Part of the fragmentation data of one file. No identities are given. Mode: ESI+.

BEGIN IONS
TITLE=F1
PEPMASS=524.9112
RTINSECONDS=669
523.3695 100
95.0897 90
523.3550 88
111.1157 73
95.0835 73
97.0944 58
95.0959 57
97.1006 55
313.2550 54
111.1090 50
111.1224 49
313.2663 48
523.3840 48
472.3710 47
393.3453 42
523.3405 42
97.0881 40
362.6916 39
350.1386 37
179.1361 36
472.3572 35
484.3583 35
520.3228 35
472.3848 34
523.3259 34
393.3327 33
441.3570 33
179.1446 32
END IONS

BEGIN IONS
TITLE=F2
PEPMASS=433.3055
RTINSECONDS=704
120.0796 100
149.0576 57
145.0987 52
173.0097 50
121.0909 49
181.0537 46
148.0358 38
166.0802 37
133.0946 35
173.1267 34
184.9888 33
341.2941 32
198.9871 27
429.3383 27
199.0229 26
95.0835 25
107.0760 25
226.1594 25
323.2476 25
283.0312 25
197.0923 23
END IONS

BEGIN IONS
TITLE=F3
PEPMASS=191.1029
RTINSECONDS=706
180.0723 100
100.0643 68
106.9052 65
100.0706 58
156.1336 53
103.9512 51
100.0579 47
105.0680 42
178.1090 39
95.0835 36
106.0467 36
130.9637 36
152.0421 36
95.0773 35
179.9871 35
97.0443 34
107.0432 34
100.0770 30
108.8975 30
179.0511 30
97.0380 28
184.0140 20
END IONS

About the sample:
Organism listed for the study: Fungi
MS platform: micrOTOF
Preparation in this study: Crude extracts of fungal pure cultures analysed by UPLC-HR-ESI-MS/MS on a micrOTOF instrument.
Material: crude extract of pure culture
Method: UPLC-HR-ESI-MS/MS micrOTOF
Setting: root endosphere of plants, Europe
Project: Metabolomics-based chemotaxonomy of root endophytic fungi - UPLC-HR-ESI-MS/MS dataset
Accession: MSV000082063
